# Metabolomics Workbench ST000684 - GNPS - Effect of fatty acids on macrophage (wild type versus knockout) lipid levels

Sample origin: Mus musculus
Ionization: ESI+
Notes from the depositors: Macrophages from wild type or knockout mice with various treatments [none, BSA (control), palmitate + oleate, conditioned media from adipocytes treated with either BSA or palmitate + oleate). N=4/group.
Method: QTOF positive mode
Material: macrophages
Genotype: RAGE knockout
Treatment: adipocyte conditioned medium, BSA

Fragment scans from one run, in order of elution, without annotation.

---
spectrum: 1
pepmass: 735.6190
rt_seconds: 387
mz_array: [86.0974, 124.9994, 184.0720, 184.8560, 184.9646, 185.0738, 479.3309, 496.3389, 497.3425, 733.2254]
intensity_array: [5, 11, 100, 8, 4, 53, 4, 4, 7, 22]

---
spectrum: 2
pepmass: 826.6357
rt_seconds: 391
mz_array: [184.0729, 627.5348, 641.5474, 685.5751, 768.5911]
intensity_array: [12, 10, 11, 66, 100]

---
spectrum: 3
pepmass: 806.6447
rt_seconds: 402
mz_array: [184.0735, 607.5585, 665.5483, 719.5455, 748.5865]
intensity_array: [77, 5, 73, 4, 100]

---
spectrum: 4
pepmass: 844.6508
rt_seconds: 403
mz_array: [184.0730, 786.5991, 844.6456]
intensity_array: [12, 100, 31]

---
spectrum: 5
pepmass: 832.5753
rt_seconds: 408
mz_array: [184.0730, 649.5143, 773.5076, 774.5996]
intensity_array: [14, 13, 15, 100]

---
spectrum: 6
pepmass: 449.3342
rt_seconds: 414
mz_array: [59.0624, 449.3376]
intensity_array: [51, 100]

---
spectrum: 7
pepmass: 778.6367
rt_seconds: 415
mz_array: [184.0731, 387.2903, 388.2915, 389.2964, 391.2794, 414.3090, 415.3139, 593.5548, 637.5538, 720.5873]
intensity_array: [14, 6, 11, 9, 5, 8, 7, 10, 100, 79]

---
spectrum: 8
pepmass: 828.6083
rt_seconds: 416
mz_array: [184.0724, 315.2654, 603.5382, 604.5359, 628.5391, 629.5461, 643.5684, 687.5891, 768.5634, 768.6036, 769.5590, 770.5981, 828.6164]
intensity_array: [8, 1, 2, 13, 7, 10, 11, 17, 2, 2, 7, 33, 100]

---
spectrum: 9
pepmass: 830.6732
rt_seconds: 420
mz_array: [184.0731, 772.6194, 830.6692]
intensity_array: [12, 100, 34]

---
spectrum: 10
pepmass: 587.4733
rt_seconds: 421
mz_array: [57.0736, 71.0945, 105.0003, 123.0116, 123.1092, 125.1344, 197.2286, 301.2244, 314.2863, 319.2182, 319.2367, 373.2389, 448.4095, 514.4587, 514.4937, 552.5213, 569.4552, 587.4683]
intensity_array: [1, 1, 3, 1, 1, 1, 1, 2, 1, 1, 2, 6, 5, 12, 1, 2, 1, 100]

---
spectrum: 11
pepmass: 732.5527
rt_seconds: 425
mz_array: [184.0725, 591.5333, 732.5598]
intensity_array: [10, 100, 94]

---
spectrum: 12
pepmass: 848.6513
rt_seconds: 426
mz_array: [184.0727, 789.6181, 790.6205, 848.6525]
intensity_array: [13, 1, 12, 100]

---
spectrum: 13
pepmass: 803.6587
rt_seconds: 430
mz_array: [184.0734, 385.2724, 386.2784, 418.3029, 579.5341, 785.6409, 803.6620]
intensity_array: [24, 2, 2, 1, 6, 1, 100]

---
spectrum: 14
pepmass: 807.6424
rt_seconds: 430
mz_array: [184.0708, 416.3182, 579.5344, 580.5463, 609.5791, 624.5670, 627.5760, 627.6057, 638.5443, 666.5508, 667.5742, 720.5506, 748.5596, 749.5764, 789.6066, 789.6435, 805.0638, 807.6308]
intensity_array: [2, 1, 13, 1, 1, 8, 2, 1, 1, 1, 2, 9, 15, 1, 1, 7, 1, 100]

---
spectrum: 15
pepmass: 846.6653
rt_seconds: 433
mz_array: [184.0729, 788.6166, 846.6611]
intensity_array: [11, 100, 33]

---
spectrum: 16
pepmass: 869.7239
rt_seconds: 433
mz_array: [184.0728, 811.6670, 869.7184]
intensity_array: [15, 100, 17]

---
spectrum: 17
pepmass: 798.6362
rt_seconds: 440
mz_array: [184.0724, 391.2827, 655.5700, 656.5621, 657.5726]
intensity_array: [30, 4, 7, 15, 100]

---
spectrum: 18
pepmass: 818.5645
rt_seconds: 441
mz_array: [164.0072, 184.0730, 633.5811, 655.5654, 677.5447, 759.5300, 760.5856, 775.5225, 818.5723]
intensity_array: [1, 2, 10, 3, 11, 1, 12, 9, 100]

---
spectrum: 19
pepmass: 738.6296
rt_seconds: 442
mz_array: [164.0052, 252.2707, 264.2675, 348.3109, 361.2766, 546.5678, 549.4773, 558.5665, 560.5936, 576.5718, 580.5307, 597.5048, 597.5526, 623.5054, 695.4765, 695.5089, 703.5803, 703.6434]
intensity_array: [10, 12, 100, 13, 18, 13, 10, 28, 12, 16, 10, 17, 9, 19, 12, 58, 9, 9]

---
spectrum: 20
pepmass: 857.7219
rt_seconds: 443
mz_array: [184.0716, 799.6635, 857.7134]
intensity_array: [12, 100, 41]

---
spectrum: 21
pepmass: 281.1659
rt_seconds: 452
mz_array: [121.0286, 149.0226, 150.0258, 151.0275, 206.0883, 207.0905, 281.1653]
intensity_array: [4, 55, 79, 100, 7, 19, 21]

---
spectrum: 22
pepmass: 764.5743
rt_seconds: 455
mz_array: [101.1068, 102.1281, 495.2583, 579.5339, 607.3981, 663.4510]
intensity_array: [5, 14, 6, 100, 9, 30]

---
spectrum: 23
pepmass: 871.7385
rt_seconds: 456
mz_array: [184.0725, 813.6823, 871.7375]
intensity_array: [14, 100, 16]

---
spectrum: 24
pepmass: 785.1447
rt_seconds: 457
mz_array: [123.0966, 184.0781, 600.5046, 605.5838, 623.6251, 642.5895, 642.6024, 643.5848, 643.6099, 644.5742, 644.6051, 708.5145, 734.5805, 768.5435]
intensity_array: [14, 40, 42, 12, 69, 31, 4, 21, 6, 21, 100, 9, 4, 14]

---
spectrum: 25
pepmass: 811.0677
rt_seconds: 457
mz_array: [184.0732, 626.5168, 626.5931, 627.5888, 628.5917, 631.6266, 648.6443, 649.6293, 652.5963, 750.5703, 751.5776, 752.5803, 776.5577, 776.5972, 787.6716, 809.0832]
intensity_array: [45, 5, 10, 42, 34, 11, 4, 10, 6, 20, 91, 100, 4, 9, 63, 4]

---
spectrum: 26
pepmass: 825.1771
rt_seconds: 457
mz_array: [184.0732, 185.0757, 683.6013, 684.6022, 776.5965, 777.5963, 813.6907, 814.6823]
intensity_array: [56, 7, 14, 100, 5, 6, 14, 16]

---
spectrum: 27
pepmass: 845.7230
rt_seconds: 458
mz_array: [184.0732, 787.6697, 845.7205]
intensity_array: [15, 100, 22]

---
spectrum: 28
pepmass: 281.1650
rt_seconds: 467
mz_array: [149.0231, 150.0261, 151.0278, 205.0860, 206.0875, 207.0937, 281.1684]
intensity_array: [48, 79, 100, 4, 9, 17, 28]

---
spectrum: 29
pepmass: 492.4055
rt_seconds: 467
mz_array: [102.1280, 251.0454, 363.1736, 411.1008, 419.2389, 475.2942, 492.4069]
intensity_array: [100, 5, 10, 7, 18, 25, 79]

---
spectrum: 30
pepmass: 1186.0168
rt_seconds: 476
mz_array: [591.4910, 617.5089, 1186.0155]
intensity_array: [35, 100, 46]

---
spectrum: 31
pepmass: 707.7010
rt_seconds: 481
mz_array: [59.0632, 88.1130, 184.0732, 317.1172, 321.2107, 367.1802, 429.2440, 592.5500, 592.5789, 602.5912, 620.6007, 625.5084, 625.5358, 630.5248, 630.6048, 647.4906, 662.6136, 690.5965]
intensity_array: [28, 80, 32, 20, 8, 8, 63, 16, 11, 56, 18, 100, 46, 12, 12, 10, 9, 13]

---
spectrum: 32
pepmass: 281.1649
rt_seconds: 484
mz_array: [149.0228, 150.0261, 151.0278, 206.0879, 207.0914, 281.1630]
intensity_array: [65, 77, 100, 7, 16, 23]

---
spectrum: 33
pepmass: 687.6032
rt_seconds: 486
mz_array: [59.0625, 149.0231, 150.0231, 167.0325, 205.0861, 279.1600, 280.1628, 313.2529, 341.2924, 341.3144, 344.0185, 387.2937, 391.2832, 392.2852, 409.3237, 587.5165, 671.5696, 687.5974]
intensity_array: [17, 19, 4, 7, 3, 20, 11, 6, 5, 7, 3, 9, 36, 39, 4, 4, 12, 100]

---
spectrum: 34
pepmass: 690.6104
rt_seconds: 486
mz_array: [296.2421, 301.1391, 313.2499, 314.2523, 315.2646, 341.3068, 342.3076, 343.3136, 387.2977, 388.2879, 389.2927, 413.2691, 549.4718, 575.5067, 628.5970, 655.5568, 655.5866, 673.5648]
intensity_array: [7, 9, 8, 8, 7, 33, 49, 26, 7, 38, 30, 19, 6, 42, 5, 47, 10, 100]

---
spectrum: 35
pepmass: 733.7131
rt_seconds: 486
mz_array: [88.1132, 124.9989, 184.0713, 185.0785, 264.2749, 369.3317, 420.3099, 421.3232, 549.4820, 549.5173, 592.5374, 628.6010, 632.6050, 646.6314, 651.5308, 651.5632, 715.5962, 733.7208]
intensity_array: [29, 6, 72, 14, 8, 11, 4, 4, 6, 5, 4, 34, 5, 9, 6, 7, 3, 100]

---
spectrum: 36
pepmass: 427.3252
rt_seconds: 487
mz_array: [67.0563, 86.0984, 105.0329, 136.9347, 162.9480, 166.0633, 184.0663, 184.0771, 185.1161, 222.0185, 264.2704, 265.2790, 297.2451, 383.2079, 410.4055, 418.3222, 418.8211, 427.3264]
intensity_array: [2, 1, 1, 2, 15, 1, 1, 1, 3, 8, 12, 1, 1, 1, 3, 15, 11, 100]

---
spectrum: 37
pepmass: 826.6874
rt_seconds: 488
mz_array: [184.0724, 654.6202, 685.6132, 778.6025, 779.6179, 808.6956, 815.6985, 816.6973]
intensity_array: [22, 9, 6, 23, 5, 6, 100, 34]

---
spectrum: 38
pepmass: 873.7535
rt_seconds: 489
mz_array: [184.0729, 815.7003, 873.7518]
intensity_array: [14, 100, 20]

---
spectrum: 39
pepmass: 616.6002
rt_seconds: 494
mz_array: [250.2518, 252.2686, 262.2475, 264.2679, 282.2765, 313.2740, 543.4929, 581.3886, 581.5526, 586.5751, 586.6111, 598.5917, 616.5959]
intensity_array: [6, 1, 1, 20, 2, 1, 3, 1, 11, 1, 1, 7, 100]

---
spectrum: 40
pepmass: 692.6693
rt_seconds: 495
mz_array: [59.0628, 301.1396, 302.1432, 413.2650, 414.2679, 577.5159, 657.5733, 675.4918, 675.5773, 692.6612]
intensity_array: [7, 17, 8, 29, 46, 95, 8, 6, 9, 100]

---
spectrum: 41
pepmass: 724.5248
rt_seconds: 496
mz_array: [171.1170, 279.2600, 361.2725, 364.2555, 484.2831, 496.2747, 552.3334, 583.5121, 608.3943, 615.6063, 648.6193, 664.4491, 664.4918, 666.6195, 679.4448, 706.4900, 722.2868, 724.5182]
intensity_array: [1, 2, 17, 10, 4, 1, 2, 10, 2, 1, 1, 13, 2, 1, 1, 1, 1, 100]

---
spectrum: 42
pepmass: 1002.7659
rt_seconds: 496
mz_array: [311.2535, 339.2891, 549.4854, 551.4893, 575.5065, 577.5158, 578.5294, 623.4952, 834.6733, 834.6982, 835.6730, 836.6869, 940.6907, 943.6367, 967.7382, 985.7246, 985.7697, 1002.7532]
intensity_array: [4, 3, 33, 2, 9, 35, 2, 7, 6, 3, 6, 2, 2, 2, 5, 3, 3, 100]

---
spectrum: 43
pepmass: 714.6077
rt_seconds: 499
mz_array: [59.0614, 313.2662, 324.3273, 339.2844, 341.2957, 341.3088, 413.3018, 419.3189, 436.3345, 599.5049, 654.4983, 697.4604, 697.4832, 697.5118, 697.5486, 697.5840, 697.6536, 714.6151]
intensity_array: [3, 5, 4, 4, 5, 4, 6, 3, 3, 30, 7, 14, 6, 5, 4, 12, 6, 100]

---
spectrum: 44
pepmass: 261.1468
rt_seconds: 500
mz_array: [54.9902, 71.0870, 93.0734, 98.9742, 99.9771, 140.0016, 140.9655, 141.0065, 152.1148, 158.9930, 159.0314, 160.0071, 160.0337, 160.0455, 174.0878, 201.0184, 201.0613, 261.1502]
intensity_array: [11, 7, 7, 100, 28, 20, 28, 18, 13, 33, 30, 10, 20, 13, 7, 22, 36, 13]

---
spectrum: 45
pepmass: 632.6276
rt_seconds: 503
mz_array: [252.2681, 253.2721, 264.2681, 265.2719, 266.2742, 282.2750, 283.2828, 298.2613, 315.2683, 316.2682, 389.3057, 390.3087, 392.3254, 602.6005, 602.6213, 614.6155, 632.6237]
intensity_array: [2, 1, 16, 13, 5, 2, 2, 1, 1, 2, 1, 2, 1, 1, 2, 11, 100]

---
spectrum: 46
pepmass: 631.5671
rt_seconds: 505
mz_array: [252.2687, 253.2701, 264.2685, 265.2720, 282.2800, 283.2827, 601.6078, 613.6104]
intensity_array: [11, 9, 100, 81, 16, 13, 12, 49]

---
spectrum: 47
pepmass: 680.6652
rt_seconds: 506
mz_array: [59.0627, 264.2670, 381.3004, 409.3315, 495.2648, 551.3271, 604.6028, 607.3845, 622.6161, 663.4498, 680.6656]
intensity_array: [15, 1, 1, 1, 5, 5, 4, 10, 1, 25, 100]

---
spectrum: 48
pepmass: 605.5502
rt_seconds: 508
mz_array: [252.2667, 253.2714, 264.2675, 265.2717, 282.2776, 283.2794, 575.5893, 587.5946]
intensity_array: [9, 7, 100, 81, 13, 9, 7, 37]

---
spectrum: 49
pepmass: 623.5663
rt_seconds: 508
mz_array: [264.2681, 265.2711, 587.5920, 605.6046]
intensity_array: [27, 23, 12, 100]

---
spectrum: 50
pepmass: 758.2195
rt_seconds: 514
mz_array: [147.0644, 184.0702, 207.0323, 221.0831, 267.0016, 281.0504, 295.1023, 326.9659, 341.0194, 355.0682, 415.0360, 429.0888, 503.1073, 758.2228]
intensity_array: [2, 1, 2, 3, 1, 16, 1, 1, 8, 5, 5, 9, 13, 100]

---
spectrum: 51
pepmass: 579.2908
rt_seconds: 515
mz_array: [301.1407, 579.2900]
intensity_array: [100, 17]

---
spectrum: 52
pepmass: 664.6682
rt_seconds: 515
mz_array: [59.0633, 384.1523, 439.2027, 440.2090, 495.2722, 496.2726, 549.4850, 551.3384, 552.3268, 607.3890, 608.3954, 629.5369, 629.6170, 646.5581, 646.6365, 647.5699, 647.6017, 647.6690]
intensity_array: [8, 6, 7, 9, 14, 44, 100, 7, 39, 6, 44, 25, 8, 8, 53, 17, 6, 85]

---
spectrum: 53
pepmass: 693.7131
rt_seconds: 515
mz_array: [88.1116, 301.1387, 302.1479, 313.2786, 413.2623, 414.2723, 415.2695, 578.5201, 579.5319, 606.6142, 658.5832, 676.5901]
intensity_array: [6, 5, 5, 9, 11, 21, 16, 100, 23, 6, 32, 13]

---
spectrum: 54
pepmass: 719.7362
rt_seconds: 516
mz_array: [88.1123, 184.0715, 340.2957, 441.3035, 578.5202, 604.5355, 632.6345, 702.5151, 702.5928, 719.7368]
intensity_array: [24, 5, 4, 6, 16, 85, 5, 5, 4, 100]

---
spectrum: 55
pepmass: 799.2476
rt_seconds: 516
mz_array: [59.0631, 149.0224, 150.0235, 167.0324, 184.0739, 279.1528, 280.1660, 391.2807, 392.2904, 409.3059, 614.5203, 614.5613, 619.6094, 658.5629, 659.6185, 739.4586, 781.6660, 799.2490]
intensity_array: [6, 10, 2, 3, 4, 2, 2, 26, 24, 3, 3, 5, 3, 3, 2, 4, 6, 100]

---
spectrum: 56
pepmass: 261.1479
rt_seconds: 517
mz_array: [80.9517, 88.1104, 98.9758, 99.9798, 140.0022, 141.0031, 158.9935, 158.9985, 159.0393, 160.0017, 160.0331, 160.0444, 201.0231, 201.0586, 201.0738, 202.0309, 226.1846, 244.0887]
intensity_array: [7, 9, 100, 21, 39, 28, 11, 8, 25, 18, 11, 8, 11, 24, 13, 11, 15, 16]

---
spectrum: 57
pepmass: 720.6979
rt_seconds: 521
mz_array: [59.0628, 88.1121, 184.0724, 341.3009, 342.3091, 343.3048, 418.3459, 419.3410, 441.3100, 579.5345, 605.5454, 644.6356, 685.6011, 703.4830, 703.5153, 703.6191, 703.7144, 720.6895]
intensity_array: [4, 2, 8, 2, 4, 2, 3, 3, 2, 19, 37, 4, 12, 2, 3, 12, 2, 100]

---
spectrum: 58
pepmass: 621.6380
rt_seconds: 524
mz_array: [59.0626, 266.2826, 267.2869, 268.2984, 269.3013, 354.3737, 355.3746, 365.3025, 379.3214, 523.5294, 526.2223, 534.3531, 589.5530, 603.6234, 604.4935, 604.6143, 621.6323]
intensity_array: [2, 4, 3, 3, 2, 1, 1, 1, 1, 2, 1, 1, 1, 22, 2, 1, 100]

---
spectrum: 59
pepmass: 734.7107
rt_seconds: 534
mz_array: [59.0633, 184.0727, 369.3495, 463.3851, 547.4728, 549.4823, 577.5189, 609.2498, 615.6028, 632.6291, 633.6387, 634.6528, 635.6453, 674.6184, 699.6563, 717.6245, 717.7308, 734.7089]
intensity_array: [7, 67, 3, 5, 4, 48, 3, 4, 5, 7, 46, 3, 4, 4, 6, 5, 6, 100]

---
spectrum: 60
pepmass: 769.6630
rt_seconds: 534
mz_array: [59.0622, 119.0269, 184.0728, 342.3138, 491.3849, 580.5203, 627.5424, 628.5352, 654.5476, 688.6011, 709.6078, 752.5413, 769.6570]
intensity_array: [2, 5, 3, 4, 3, 3, 4, 57, 6, 3, 7, 3, 100]
